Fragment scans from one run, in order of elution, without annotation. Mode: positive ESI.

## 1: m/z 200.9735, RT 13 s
mz,intensity
70.0654,5
84.9599,10
86.9928,5
102.0401,5
105.0034,9
112.0245,12
112.0370,6
113.0211,6
129.0512,5
130.0352,31
131.0193,10
141.9988,5
142.0351,5
143.0318,100
156.0143,32
173.0410,11
174.0249,21
184.0459,8
184.9933,5
190.9891,10
192.0358,6
200.9733,7

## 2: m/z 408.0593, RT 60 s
mz,intensity
70.0654,12
105.9714,9
123.9821,16
125.9803,6
134.9981,32
136.9965,6
149.0137,6
149.9611,44
151.9597,5
167.9718,100
169.9700,23
177.9674,9
178.9879,72
180.9859,20
181.0977,9
182.0810,8
193.0043,8
194.0115,8
251.1235,12
305.0560,27
321.0933,12
391.0609,6

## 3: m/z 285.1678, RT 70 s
mz,intensity
70.0654,4
81.0337,5
84.0810,5
95.0854,6
98.8786,4
99.0443,5
100.0757,7
109.0650,5
123.0807,7
125.0600,6
127.0870,5
153.0912,7
206.8883,8
210.1126,4
224.8992,5
239.1028,6
251.1285,8
263.8765,5
267.1570,9
269.1376,7
269.2109,4
285.1682,100

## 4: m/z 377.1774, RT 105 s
mz,intensity
55.9317,6
72.0812,7
74.9056,7
77.9411,7
85.0397,9
132.0811,12
190.8146,6
221.9767,7
304.7039,9
357.8714,7
377.1781,100

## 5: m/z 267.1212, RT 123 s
mz,intensity
69.0702,8
70.0655,8
87.0441,15
91.8906,7
95.0856,9
99.0441,15
101.0598,16
103.0391,7
109.0649,9
130.0502,15
131.0534,7
149.0963,11
154.0114,9
178.0582,9
180.1019,9
193.0839,12
209.1178,15
239.0203,11
249.1113,9
249.1489,8
250.1073,11
267.1210,100

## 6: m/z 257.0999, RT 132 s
mz,intensity
55.0548,3
85.0650,3
95.0493,3
99.0443,4
101.0599,4
111.0805,3
123.0807,3
135.0808,3
137.0602,3
153.0914,3
159.0807,3
163.0755,4
163.1232,6
177.0915,3
181.0861,3
205.0865,4
223.0969,7
238.1805,6
239.1270,4
240.1231,3
241.1069,5
257.0999,100

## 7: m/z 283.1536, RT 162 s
mz,intensity
93.0700,14
95.0492,30
95.0856,16
97.0649,17
99.0442,37
107.0858,17
109.0650,24
111.0806,29
123.0806,22
125.0964,14
139.0759,30
153.0914,12
159.1170,15
165.0913,12
187.1122,16
189.0915,13
205.1230,14
207.1021,12
225.1124,15
247.1333,26
265.1430,42
283.1526,100

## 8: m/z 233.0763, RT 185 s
mz,intensity
69.0701,11
81.0701,14
91.8917,20
95.0855,21
97.0649,19
99.0442,14
99.0806,22
101.0598,12
105.0701,27
109.1015,13
111.0806,12
133.1014,19
139.0757,13
161.1327,21
179.1437,14
186.0919,16
188.1286,14
197.1180,14
215.1277,14
216.1235,21
217.1073,18
233.0762,100

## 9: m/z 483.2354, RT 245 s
mz,intensity
81.0700,10
83.0493,9
89.0596,8
93.0701,10
95.0856,16
97.0649,8
99.0440,8
104.1072,10
107.0856,10
109.1013,9
119.0856,8
121.1016,9
123.0419,8
141.0911,9
145.1013,18
169.1009,7
185.1329,8
251.1795,13
311.2013,13
393.2794,11
411.2902,15
483.2352,100

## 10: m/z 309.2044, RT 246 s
mz,intensity
71.0858,2
81.0701,2
91.8906,2
93.0700,3
95.0855,2
97.1012,1
99.0441,3
99.0805,2
107.0856,2
109.1013,2
113.0598,1
119.0857,2
121.1013,2
123.0807,3
125.0962,2
133.1015,2
147.1174,2
149.0600,3
151.1120,1
275.2008,2
293.2109,2
309.2037,100

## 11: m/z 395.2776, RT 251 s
mz,intensity
81.0703,14
83.0858,9
85.0650,10
90.9770,16
95.0858,14
99.0445,11
107.0857,16
109.1015,14
119.0858,15
123.0809,14
125.0965,16
127.1122,14
133.1016,10
155.1069,9
161.1327,11
165.1277,11
189.1283,11
191.1433,9
209.1177,10
289.1566,9
377.2695,9
395.2765,100

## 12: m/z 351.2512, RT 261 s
mz,intensity
67.0547,10
69.0703,10
71.0858,18
79.0544,9
81.0336,13
83.0856,9
90.9768,17
91.0545,10
93.0702,11
95.0493,18
95.0856,15
99.0808,9
109.1014,13
113.0601,19
119.0859,10
133.1016,17
139.0760,10
157.1016,11
215.2319,9
294.9928,9
333.2066,8
351.2510,100

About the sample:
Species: Homo sapiens
MS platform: Q Exactive
Study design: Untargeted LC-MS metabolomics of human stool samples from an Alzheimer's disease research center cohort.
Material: stool
Title: U19 Stanford ADRC Samples
Keywords: metabolomics, stool samples
Repository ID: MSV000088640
